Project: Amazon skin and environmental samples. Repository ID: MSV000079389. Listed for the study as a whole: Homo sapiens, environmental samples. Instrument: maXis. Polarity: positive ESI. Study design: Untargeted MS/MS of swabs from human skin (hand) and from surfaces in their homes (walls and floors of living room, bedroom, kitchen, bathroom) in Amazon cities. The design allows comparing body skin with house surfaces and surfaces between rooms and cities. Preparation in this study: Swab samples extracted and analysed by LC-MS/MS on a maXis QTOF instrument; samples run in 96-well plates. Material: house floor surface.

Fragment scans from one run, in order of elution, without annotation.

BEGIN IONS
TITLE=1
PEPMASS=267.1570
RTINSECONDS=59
267.1570 100
249.1499 17
209.1195 17
187.0785 8
190.0897 8
237.1282 8
101.0596 8
186.1388 7
139.0219 7
157.1004 7
199.0318 7
255.0193 7
257.1858 7
137.0250 7
END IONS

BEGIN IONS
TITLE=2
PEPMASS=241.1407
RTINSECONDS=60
99.0427 100
127.1137 72
139.1110 67
185.0636 67
188.0750 66
139.0524 65
179.1085 63
95.0838 60
155.1059 58
183.0731 58
125.0956 57
176.0830 57
178.0724 57
167.0661 55
END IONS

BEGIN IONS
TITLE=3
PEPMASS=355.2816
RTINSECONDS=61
355.2826 100
183.0985 22
211.0660 15
211.0954 12
227.0796 12
229.9194 11
172.1013 10
267.1023 10
197.0849 9
239.1008 9
107.0536 9
100.0808 9
105.8926 8
320.0778 8
END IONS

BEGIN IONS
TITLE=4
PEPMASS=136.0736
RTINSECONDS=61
136.0749 100
119.0644 24
104.0107 23
93.0740 18
126.0424 18
125.0311 17
91.0540 15
END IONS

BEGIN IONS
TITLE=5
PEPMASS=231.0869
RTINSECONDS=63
172.0975 100
168.0801 75
87.0463 70
178.0909 67
188.0450 66
169.0816 65
160.0544 61
181.0961 61
163.0816 60
115.0147 59
128.0816 58
179.1032 58
188.1222 58
101.0597 55
END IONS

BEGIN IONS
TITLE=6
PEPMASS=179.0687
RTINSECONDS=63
179.0681 100
122.0174 35
167.0661 33
101.0986 31
110.0694 28
164.9938 28
168.0730 27
127.0510 26
143.0662 25
131.0391 24
159.0876 24
166.0552 24
123.0429 24
145.0490 23
END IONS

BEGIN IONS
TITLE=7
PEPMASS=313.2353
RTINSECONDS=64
313.2329 100
91.0559 75
183.1007 74
165.1293 39
228.0632 38
174.0759 36
190.0705 35
209.1243 35
205.0819 34
170.0031 33
197.0176 33
162.0753 31
199.0973 31
279.2323 29
END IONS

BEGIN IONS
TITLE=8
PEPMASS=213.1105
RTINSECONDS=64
213.1113 100
109.0685 65
195.1192 46
151.0402 43
195.1414 42
152.9224 38
195.0609 36
131.0823 34
176.9440 34
155.1046 34
181.0452 33
181.0827 33
112.0745 32
125.0572 32
END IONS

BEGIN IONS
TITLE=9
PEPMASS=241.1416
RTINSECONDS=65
241.1437 100
225.1156 59
183.0988 55
223.0604 46
151.0769 46
181.0841 46
183.0758 46
167.1072 43
171.0987 39
91.0559 38
143.1019 36
171.0155 35
101.0596 33
141.0403 32
END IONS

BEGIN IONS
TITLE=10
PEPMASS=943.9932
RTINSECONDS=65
943.9917 100
490.4414 24
565.4335 24
499.8904 23
163.1146 21
546.0229 21
553.0880 21
770.0713 21
671.9759 20
873.8188 20
337.0305 20
750.1160 19
529.1716 19
378.1632 18
END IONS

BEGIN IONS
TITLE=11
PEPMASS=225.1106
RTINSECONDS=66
225.1107 100
183.0990 22
127.1181 17
206.0794 16
203.0995 16
167.0326 15
159.9688 15
151.1095 15
179.0712 14
207.1429 14
109.0664 13
189.0932 13
150.9889 13
217.0346 13
END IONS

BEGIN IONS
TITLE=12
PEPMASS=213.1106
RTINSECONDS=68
213.1105 100
135.0434 56
195.1011 56
153.0948 45
205.0847 41
151.0475 40
153.0601 40
203.0938 38
105.0717 37
107.0865 37
111.0476 37
95.0876 35
152.0754 34
149.0968 33
END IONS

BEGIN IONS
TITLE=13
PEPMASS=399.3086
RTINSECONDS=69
399.3065 100
225.0798 40
239.0874 34
199.0858 33
225.1162 31
183.0960 31
240.0907 30
226.1189 29
223.0900 24
221.0950 22
363.1718 21
213.1076 20
358.1167 20
198.0654 20
END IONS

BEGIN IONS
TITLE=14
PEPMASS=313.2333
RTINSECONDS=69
313.2305 100
183.0975 71
195.1011 55
153.0493 31
211.1011 23
292.0155 23
257.0136 23
130.0373 22
156.0754 22
237.1588 22
271.1757 22
295.0536 22
184.9906 22
286.0502 22
END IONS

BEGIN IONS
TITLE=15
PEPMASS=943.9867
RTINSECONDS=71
943.9827 100
351.0528 45
706.1224 39
231.1326 37
368.9913 37
760.1838 37
193.1248 35
423.1260 34
752.6168 33
330.9739 30
593.1060 30
202.0130 27
505.0862 27
262.9789 27
END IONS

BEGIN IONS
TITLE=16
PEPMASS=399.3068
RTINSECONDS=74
399.3073 100
239.0858 59
223.0907 53
268.1135 29
199.0738 28
225.1090 23
199.0894 22
258.0695 22
281.1423 20
165.1061 19
199.0840 19
241.1397 19
273.0284 18
303.0894 18
END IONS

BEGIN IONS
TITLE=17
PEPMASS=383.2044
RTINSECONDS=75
223.0931 100
225.1085 67
183.0982 59
224.0957 37
209.0811 24
213.1102 21
304.1581 20
180.0700 19
222.1158 19
265.1431 18
191.0417 18
243.0761 18
265.1010 18
126.0913 17
END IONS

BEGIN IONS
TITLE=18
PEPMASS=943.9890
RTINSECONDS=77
943.9856 100
228.9555 22
405.1080 21
384.9545 20
728.5425 20
572.1702 20
662.1631 19
441.4978 19
649.1370 18
240.9885 18
729.9222 17
516.7826 17
600.9846 16
701.0754 16
END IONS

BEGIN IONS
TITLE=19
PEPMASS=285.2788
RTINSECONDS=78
285.2759 100
114.0954 23
239.1313 23
248.2559 22
163.1120 21
267.1736 21
81.0696 20
129.0937 20
169.0452 20
231.2626 20
241.0838 20
251.1228 20
134.0486 19
163.1501 19
END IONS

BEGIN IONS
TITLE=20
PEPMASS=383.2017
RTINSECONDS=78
223.0945 100
183.0978 93
225.1057 60
209.0809 48
225.1542 41
199.0933 36
207.1012 35
381.1766 35
143.1089 30
203.0552 30
187.0294 29
205.0866 29
362.1230 29
115.0700 28
END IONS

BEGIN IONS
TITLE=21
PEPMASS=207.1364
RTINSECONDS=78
207.1336 100
171.0803 77
175.0302 74
174.1099 72
98.0663 70
177.1185 64
93.0690 62
173.0648 62
195.0857 62
165.0907 60
114.0869 58
97.9915 57
107.0473 57
121.1033 57
END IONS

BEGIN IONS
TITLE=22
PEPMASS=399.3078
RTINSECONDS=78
399.3103 100
225.1107 74
223.0958 62
183.0980 46
239.0848 43
299.1541 42
213.1103 40
259.0637 32
337.1033 31
255.0762 31
378.2074 29
199.0757 29
285.1296 28
298.1107 28
END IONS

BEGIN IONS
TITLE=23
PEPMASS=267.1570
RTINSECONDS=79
267.1564 100
153.0499 11
185.1150 9
265.1402 9
139.0594 7
205.1236 7
225.0751 6
183.1000 6
235.0327 6
95.0894 6
231.1434 6
151.1624 6
150.0499 6
235.0846 6
END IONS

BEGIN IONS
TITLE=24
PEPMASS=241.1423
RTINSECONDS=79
241.1397 100
207.1342 54
95.0541 44
185.0734 44
159.0675 42
183.0984 41
199.0599 41
95.0852 40
201.0957 40
165.0906 39
218.0491 39
177.0498 39
220.1207 36
145.0993 36
END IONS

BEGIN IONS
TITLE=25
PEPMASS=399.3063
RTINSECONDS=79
399.3066 100
225.1101 48
183.0999 39
299.1633 28
239.1202 23
213.1146 23
239.0891 22
273.0646 20
286.1848 19
377.1509 17
199.0907 17
197.0455 16
220.1000 16
271.1102 15
END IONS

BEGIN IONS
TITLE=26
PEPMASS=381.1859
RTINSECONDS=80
183.0986 100
223.0945 98
181.0800 78
209.0813 63
156.0829 42
363.3144 41
211.0953 40
223.0592 39
251.1319 39
223.1293 36
219.0530 33
262.0642 33
222.0772 32
248.1203 32
END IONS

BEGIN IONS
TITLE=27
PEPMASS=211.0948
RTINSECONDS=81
211.0937 100
125.0606 30
167.0738 25
179.0100 23
144.1095 22
130.0895 22
149.0216 20
100.0469 20
151.1119 19
177.0948 19
127.0397 18
155.0687 18
153.0995 18
204.0838 18
END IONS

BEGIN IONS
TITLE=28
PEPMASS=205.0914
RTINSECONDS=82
188.0726 100
205.0890 55
187.1034 34
169.0821 31
151.0817 29
145.0873 23
129.0598 22
99.0806 22
142.1000 22
146.0611 21
95.0929 21
192.0930 21
102.0593 20
195.0802 20
END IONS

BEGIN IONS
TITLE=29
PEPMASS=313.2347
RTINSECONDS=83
313.2334 100
183.0993 70
149.0221 31
173.1355 27
171.0518 25
95.0871 25
199.0795 24
205.0533 24
184.1057 24
151.0866 23
157.0928 23
143.0947 23
141.0852 22
214.1041 22
END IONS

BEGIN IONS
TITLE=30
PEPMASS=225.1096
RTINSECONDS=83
225.1103 100
99.0809 23
207.1349 20
147.1167 16
141.9617 15
168.0671 15
149.0895 14
158.0736 14
174.1127 13
179.1111 13
83.0524 13
114.0997 13
123.0812 13
215.1293 13
END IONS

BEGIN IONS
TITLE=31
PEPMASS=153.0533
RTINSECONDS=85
153.0519 100
111.0644 33
93.0315 32
132.0263 30
110.0381 29
105.0697 27
142.0502 27
125.0572 26
125.0956 24
95.0890 23
111.0833 23
103.0559 22
106.0624 22
107.0885 21
END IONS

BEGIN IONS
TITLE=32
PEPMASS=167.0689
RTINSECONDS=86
84.9612 100
167.0717 97
151.1086 76
141.0875 65
143.9986 65
150.0280 65
139.9799 64
109.0611 62
136.0517 62
126.9613 59
142.9758 59
144.0356 59
139.0782 58
121.0640 57
END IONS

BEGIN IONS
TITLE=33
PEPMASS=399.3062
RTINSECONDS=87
399.3092 100
239.0864 22
240.1304 21
321.6695 17
241.1049 14
181.0827 13
183.1000 13
316.1137 13
253.0800 13
397.3513 12
239.1180 11
183.0327 11
293.1683 11
299.1578 11
END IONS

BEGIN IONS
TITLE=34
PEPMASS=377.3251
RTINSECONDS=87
377.3290 100
196.1340 59
237.1465 59
366.9741 57
221.0832 55
365.2206 54
266.1414 53
301.0460 53
199.1300 52
174.1494 51
225.0559 51
259.0126 51
89.0596 50
315.1248 50
END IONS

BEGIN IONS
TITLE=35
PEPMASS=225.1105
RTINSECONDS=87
225.1087 100
207.1389 21
183.0985 19
99.0463 17
209.1528 17
149.1041 15
127.0770 13
207.1025 12
109.1017 11
163.0766 11
123.1135 11
159.0826 11
180.1396 11
195.0970 11
END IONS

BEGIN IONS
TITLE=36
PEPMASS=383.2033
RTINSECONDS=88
223.0942 100
183.0997 97
225.1110 72
224.0967 42
209.0797 35
216.0663 34
198.0710 32
233.1682 31
223.1358 31
239.0788 31
350.1335 31
226.1153 29
271.0546 28
304.0613 28
END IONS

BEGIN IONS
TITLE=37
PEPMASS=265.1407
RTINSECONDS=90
265.1421 100
153.0502 33
125.0266 18
182.0604 18
184.0966 18
197.0427 17
201.0844 17
184.9770 17
183.0838 16
246.0983 16
181.1281 15
203.0502 15
111.0811 15
193.0347 15
END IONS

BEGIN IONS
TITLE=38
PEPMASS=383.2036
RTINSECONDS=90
183.0979 100
225.1099 88
223.0941 66
227.1347 32
311.0723 29
281.1089 28
202.0985 27
204.1117 27
292.1309 27
225.0022 25
117.0640 24
195.0969 24
197.0761 24
201.1070 24
END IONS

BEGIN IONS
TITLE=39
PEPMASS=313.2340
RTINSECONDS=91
313.2366 100
294.2141 53
183.0998 49
223.0839 34
99.0433 34
239.1190 31
85.0261 30
153.0546 30
155.1064 30
135.1180 30
276.2075 28
159.0900 28
209.0495 27
239.0604 26
END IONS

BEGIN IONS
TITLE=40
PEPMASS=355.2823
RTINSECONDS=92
355.2830 100
183.1002 54
184.1033 31
195.0656 21
121.9076 13
275.1348 12
197.0776 12
190.0802 12
221.1571 12
297.1403 12
183.0000 11
195.1747 10
173.0100 10
276.3100 10
END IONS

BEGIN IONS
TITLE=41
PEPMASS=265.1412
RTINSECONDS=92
265.1440 100
249.1522 34
153.0538 30
197.0161 29
143.1170 28
194.0376 28
155.0835 27
201.0986 24
210.0337 24
97.0316 24
198.0962 24
199.0627 23
249.1064 23
187.0750 23
END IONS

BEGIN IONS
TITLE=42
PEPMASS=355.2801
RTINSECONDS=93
355.2822 100
183.0992 34
184.1015 15
197.1140 15
181.0873 11
245.0689 11
223.1016 11
114.0912 10
223.0741 10
139.1110 9
195.0997 9
322.2189 9
176.0303 9
193.1470 9
END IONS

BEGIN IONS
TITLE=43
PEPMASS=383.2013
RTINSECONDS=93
183.0990 100
223.0934 92
225.1110 43
303.1538 22
221.0779 17
109.1038 15
194.1042 15
211.0607 15
125.0667 15
225.1962 15
157.0879 14
217.0815 13
232.0646 13
125.0978 13
END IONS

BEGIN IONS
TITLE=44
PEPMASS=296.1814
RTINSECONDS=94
183.0995 100
181.0881 46
179.0723 32
98.0605 28
253.0421 26
257.2489 26
277.1865 22
114.0934 22
186.0602 21
270.0246 21
284.1873 21
221.0744 21
141.0923 20
136.0772 20
END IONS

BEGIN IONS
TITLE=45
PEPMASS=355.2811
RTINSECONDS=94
355.2822 100
183.0992 40
195.0634 16
226.0682 12
338.1776 11
193.0842 11
171.0857 10
239.1192 10
252.2522 10
286.0336 10
141.0900 10
287.1981 10
195.0982 10
248.0829 10
END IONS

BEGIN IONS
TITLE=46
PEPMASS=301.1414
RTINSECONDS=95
183.0999 100
301.1452 67
183.0651 46
184.1033 42
204.0924 34
172.0727 28
241.1216 27
299.2277 27
272.0703 26
84.0464 25
97.1022 25
206.9767 25
186.0521 24
213.0902 24
END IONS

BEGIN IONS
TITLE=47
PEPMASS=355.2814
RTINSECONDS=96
355.2816 100
183.1014 35
181.0842 12
193.0863 12
195.0604 12
214.0693 10
217.0406 10
353.2056 10
193.0421 9
238.0599 9
245.1234 9
353.1309 8
223.0891 8
185.0718 8
END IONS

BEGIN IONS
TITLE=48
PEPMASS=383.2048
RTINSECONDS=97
183.1001 100
223.0956 38
225.1097 37
224.0938 31
184.1037 23
209.0803 18
141.0876 17
114.0934 15
211.1029 15
179.0740 15
163.0258 14
158.0862 14
222.1192 13
243.0548 13
END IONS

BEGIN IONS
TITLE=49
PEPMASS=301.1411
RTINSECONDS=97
183.0996 100
301.1367 63
168.1174 42
214.1071 32
143.1058 31
222.1131 31
194.0598 30
261.0419 30
284.2678 30
248.1611 29
149.0629 29
179.1803 29
267.1673 29
282.1300 29
END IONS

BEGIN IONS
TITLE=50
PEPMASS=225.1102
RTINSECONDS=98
225.1116 100
99.0428 36
207.1417 33
109.0630 29
127.1100 26
207.0984 26
151.1116 25
95.0876 20
141.0922 20
162.1411 19
97.0629 18
209.1507 18
125.0956 17
132.9782 16
END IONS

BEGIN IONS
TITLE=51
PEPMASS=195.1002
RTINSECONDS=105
195.1011 100
133.0700 33
174.0104 29
114.0934 27
172.9526 27
163.0563 27
129.0147 25
137.0995 25
125.0689 24
172.0544 24
179.1085 24
151.0390 23
177.1028 22
159.1152 22
END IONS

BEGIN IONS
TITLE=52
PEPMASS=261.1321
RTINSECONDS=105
261.1335 100
195.1386 22
113.9639 21
201.0802 19
143.1114 19
184.1075 18
121.0969 18
150.1011 18
217.0757 17
243.1725 17
146.0491 16
199.0347 16
207.1403 16
119.1034 15
END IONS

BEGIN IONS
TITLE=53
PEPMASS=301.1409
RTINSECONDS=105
301.1434 100
183.0995 66
226.1040 32
299.1456 32
125.0978 27
114.0976 26
213.0205 25
222.1191 25
123.1201 24
258.8687 24
227.0556 24
161.0620 23
239.2360 23
181.0795 23
END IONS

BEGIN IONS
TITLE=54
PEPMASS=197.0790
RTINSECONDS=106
197.0787 100
174.9794 22
120.0795 21
180.1129 18
194.0349 17
139.0571 15
125.0575 15
155.1108 15
163.1070 15
173.0624 15
181.0855 15
178.1042 14
95.0503 14
158.0612 14
END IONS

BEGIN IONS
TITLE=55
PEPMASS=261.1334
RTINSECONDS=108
261.1319 100
206.0762 13
219.0353 12
225.1495 12
211.0794 12
227.0638 11
242.1754 10
231.1449 10
188.0832 9
101.0956 9
127.0774 9
122.0658 9
201.1156 9
202.9863 9
END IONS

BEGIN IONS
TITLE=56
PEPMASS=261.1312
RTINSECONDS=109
261.1316 100
123.0782 18
197.0623 12
244.1718 12
93.0721 11
214.9952 11
203.0558 11
177.0869 10
212.1393 10
249.1611 10
207.0653 10
202.0893 10
142.0882 9
219.0312 9
END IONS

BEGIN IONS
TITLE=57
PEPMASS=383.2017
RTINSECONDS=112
223.0931 100
225.1105 81
181.0819 38
268.1756 28
235.0908 27
263.1984 26
310.1547 24
381.2329 24
197.0652 23
212.0815 22
127.0420 22
201.1297 22
227.0835 22
242.0517 22
END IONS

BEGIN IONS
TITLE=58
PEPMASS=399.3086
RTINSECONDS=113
399.3085 100
225.1110 42
199.0952 33
181.0828 30
213.0786 24
229.1063 24
197.0791 24
223.1051 23
221.1602 23
218.0933 23
265.1403 23
209.0715 22
240.1379 22
227.0856 22
END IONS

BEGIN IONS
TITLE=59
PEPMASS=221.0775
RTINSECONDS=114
170.0317 100
142.1001 91
161.0975 91
213.1397 90
145.0659 88
161.0773 83
210.0455 83
185.0448 82
213.0381 82
205.1988 81
113.0236 78
146.0540 75
185.1066 75
181.0829 73
END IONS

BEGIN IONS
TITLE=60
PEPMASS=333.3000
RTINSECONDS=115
89.0585 100
151.1018 53
193.0919 52
224.1117 47
135.1281 46
268.0292 45
108.0536 44
275.0757 44
176.1095 42
188.0751 42
197.1127 42
247.0601 42
268.0683 41
139.1143 41
END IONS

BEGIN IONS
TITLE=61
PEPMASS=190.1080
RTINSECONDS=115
190.1051 100
145.1018 75
167.9778 74
173.0821 71
155.1077 67
171.1022 63
130.0882 58
126.0424 46
132.0972 46
149.0629 44
144.1032 42
125.0979 41
125.9844 41
130.1214 40
END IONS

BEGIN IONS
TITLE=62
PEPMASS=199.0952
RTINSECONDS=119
199.0945 100
181.0472 34
181.0816 30
153.0453 26
135.0882 26
113.0658 25
183.1161 25
152.0705 24
116.0039 23
180.0669 23
184.0859 23
115.0808 21
92.0336 21
155.0709 20
END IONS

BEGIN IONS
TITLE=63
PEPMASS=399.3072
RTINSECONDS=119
399.3063 100
299.1612 33
241.1060 25
225.1083 24
223.0904 23
241.1413 22
163.0663 17
251.1230 17
199.0678 15
239.0897 15
259.1278 14
203.1335 14
239.1277 13
199.0937 13
END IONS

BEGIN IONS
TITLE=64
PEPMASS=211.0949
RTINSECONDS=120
153.0889 100
125.0636 94
211.0935 87
198.0905 84
164.1075 76
177.0894 73
119.0869 70
97.0649 69
127.0823 69
177.0603 69
109.0996 66
133.0974 64
179.0632 64
99.0450 63
END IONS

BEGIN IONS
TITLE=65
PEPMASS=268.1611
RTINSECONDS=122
268.1643 100
249.1471 69
249.1140 63
187.0783 39
251.1496 38
209.1184 37
131.0845 35
237.1617 35
109.0684 33
141.0922 33
97.0649 32
184.1128 32
255.1302 32
159.1201 31
END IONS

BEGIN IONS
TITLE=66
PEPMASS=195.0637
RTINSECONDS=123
195.0668 100
176.0539 29
185.0905 28
149.0773 24
103.0397 23
183.0649 23
86.0022 22
99.0433 22
97.0649 21
143.0257 21
164.0910 21
97.0982 20
121.0858 19
151.0390 18
END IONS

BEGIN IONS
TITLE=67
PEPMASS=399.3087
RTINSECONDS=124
399.3071 100
199.0733 51
223.0944 38
213.1262 24
225.1076 23
299.1586 22
397.2521 20
103.0760 19
289.0639 19
230.0368 18
300.1650 17
147.0839 17
123.0825 16
208.0160 16
END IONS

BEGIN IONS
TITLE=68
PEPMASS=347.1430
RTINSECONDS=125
211.0732 100
185.0805 56
311.1280 54
233.0770 40
293.1238 32
345.1590 31
329.1643 29
268.1297 28
141.0851 27
241.1151 26
237.0865 26
251.1039 26
269.1137 26
197.1235 25
END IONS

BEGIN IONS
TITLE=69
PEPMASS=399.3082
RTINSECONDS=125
399.3073 100
225.1101 54
223.0930 47
226.1098 39
299.0967 34
241.1041 29
197.0761 25
282.1030 24
232.0614 23
332.0995 22
239.1277 21
179.1057 20
240.0914 20
172.1064 20
END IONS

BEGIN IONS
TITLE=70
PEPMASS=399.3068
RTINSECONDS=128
399.3116 100
225.1099 56
299.1572 20
199.0948 20
223.0922 20
349.8322 12
239.0504 12
208.1021 11
226.1184 11
346.1017 11
101.0536 11
221.1010 11
197.1114 10
235.1333 10
END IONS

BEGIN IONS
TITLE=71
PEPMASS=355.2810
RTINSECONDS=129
355.2806 100
336.1879 20
183.0969 15
130.1212 14
185.0906 12
182.0658 11
218.0990 11
262.0888 11
192.0709 10
287.1306 10
312.1181 10
315.2271 10
197.0343 10
211.0780 10
END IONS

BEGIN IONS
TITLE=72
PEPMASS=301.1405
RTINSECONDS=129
301.1447 100
181.0853 48
283.1677 42
205.0875 41
284.1872 40
99.0809 39
224.0609 38
112.1228 34
221.0921 34
258.2504 32
277.0825 32
117.0555 31
137.0609 31
98.0998 29
END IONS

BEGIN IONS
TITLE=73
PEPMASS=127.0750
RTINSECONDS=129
127.0737 100
84.9619 36
109.0643 9
END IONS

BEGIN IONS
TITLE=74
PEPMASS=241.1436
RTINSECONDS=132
241.1404 100
183.0652 55
220.1209 39
225.0502 38
177.0950 38
99.0443 37
162.1068 37
138.1328 34
93.0703 33
181.0484 33
133.1022 33
154.9674 30
177.1170 30
183.0975 29
END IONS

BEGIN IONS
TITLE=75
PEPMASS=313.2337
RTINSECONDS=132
313.2334 100
237.0886 30
125.0614 28
214.0898 28
153.0578 27
181.0919 26
199.0966 25
210.0685 24
167.0714 24
208.1052 23
246.1267 23
185.1585 23
271.0469 23
139.0783 22
END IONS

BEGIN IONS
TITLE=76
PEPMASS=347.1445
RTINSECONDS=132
185.0816 100
211.0760 42
155.1035 39
253.0816 36
208.0880 34
231.0544 31
236.1009 31
251.0835 27
119.0883 27
328.0189 27
125.0650 26
186.0902 26
191.0913 26
247.2320 26
END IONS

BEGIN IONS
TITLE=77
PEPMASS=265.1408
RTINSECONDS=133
265.1398 100
246.1329 16
231.0906 14
147.1227 14
158.0763 13
248.1393 12
207.1026 11
109.0644 11
219.1398 11
210.1146 11
219.0368 11
99.1166 11
97.0659 10
159.0726 10
END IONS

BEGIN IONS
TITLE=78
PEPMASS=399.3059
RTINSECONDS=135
399.3085 100
223.0945 55
231.0997 21
101.0637 21
213.0264 21
397.1642 21
335.0992 20
184.0752 20
312.0974 19
263.2339 18
234.0860 18
373.2294 17
225.1814 17
224.1057 17
END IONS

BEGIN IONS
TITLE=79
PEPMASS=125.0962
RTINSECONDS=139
125.0939 100
107.0870 33
97.1002 23
96.0861 15
END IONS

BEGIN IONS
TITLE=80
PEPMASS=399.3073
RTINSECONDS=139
399.3081 100
225.0728 25
225.1136 22
209.0782 21
257.0647 21
299.1615 19
381.0992 19
199.0319 18
241.1360 18
227.0945 17
219.0719 16
313.1306 16
397.2920 16
174.8374 16
END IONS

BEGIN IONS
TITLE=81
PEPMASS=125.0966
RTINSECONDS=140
125.0940 100
81.0195 33
102.0272 22
107.0865 21
112.1418 5
END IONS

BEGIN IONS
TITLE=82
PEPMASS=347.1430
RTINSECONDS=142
185.0810 100
186.0861 30
213.0823 30
293.1163 28
212.0831 27
153.0584 26
211.0790 25
170.0607 23
251.1121 21
186.1172 19
223.1085 18
121.1053 18
152.0780 18
345.1512 18
END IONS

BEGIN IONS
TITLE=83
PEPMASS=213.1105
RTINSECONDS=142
213.1138 100
180.0863 27
125.9911 26
169.0971 26
138.0439 26
156.0655 25
160.0569 24
171.0857 24
192.0517 23
134.0418 23
150.0938 23
148.0718 22
163.0359 22
184.1021 22
END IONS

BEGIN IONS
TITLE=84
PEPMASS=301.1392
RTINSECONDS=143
137.0601 100
112.0472 59
109.1018 53
283.1760 53
97.1041 44
265.1448 44
242.0764 41
268.0680 41
299.1796 39
156.1351 38
280.0769 38
200.0907 38
143.0710 37
213.1077 37
END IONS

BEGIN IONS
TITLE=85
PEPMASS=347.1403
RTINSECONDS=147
185.0816 100
311.1279 23
211.0765 22
186.0847 12
153.0547 12
253.0862 10
345.1962 9
225.0949 9
95.0503 8
241.0876 8
260.0631 8
269.1148 8
276.2308 8
239.0730 8
END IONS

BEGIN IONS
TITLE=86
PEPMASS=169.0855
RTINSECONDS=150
169.0878 100
141.0547 49
123.0820 49
126.0304 46
109.0287 38
151.0768 36
125.0577 35
129.0947 27
153.0921 26
157.0356 25
115.0104 25
142.0574 24
105.0717 23
137.0390 23
END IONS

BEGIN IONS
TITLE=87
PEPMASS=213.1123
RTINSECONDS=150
213.1094 100
197.1195 65
154.0677 61
195.1481 60
172.1364 50
195.0978 46
195.0553 43
189.0659 42
170.1223 38
146.0924 38
177.0953 37
91.0578 36
167.0687 36
179.1115 36
END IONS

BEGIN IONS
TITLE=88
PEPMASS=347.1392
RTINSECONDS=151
185.0820 100
211.0769 29
153.0549 21
311.1272 16
257.0965 12
212.0781 11
225.0897 10
125.0614 8
223.0753 8
253.0844 7
186.0843 6
312.1311 6
266.0765 5
183.0798 5
END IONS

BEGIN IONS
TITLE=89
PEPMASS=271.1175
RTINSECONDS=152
271.1190 100
253.1426 23
186.0941 21
254.1740 20
111.0309 17
250.1222 17
101.0636 16
269.1422 16
150.0596 15
157.1078 15
252.1952 15
140.0716 14
155.0464 14
122.0723 14
END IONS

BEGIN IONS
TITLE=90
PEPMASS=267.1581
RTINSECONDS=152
267.1564 100
249.1118 33
249.1452 25
250.1223 20
127.0768 18
165.0883 16
93.0673 14
265.1391 13
204.0753 12
161.1352 11
170.0731 11
187.1155 11
185.1394 10
212.0872 10
END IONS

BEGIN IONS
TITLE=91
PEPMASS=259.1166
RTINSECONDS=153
259.1161 100
241.1419 31
139.0735 23
207.1348 20
241.1056 20
155.0700 18
242.1787 17
95.0542 15
144.9652 15
143.0900 14
193.1288 14
121.1012 13
199.0967 13
242.1382 13
END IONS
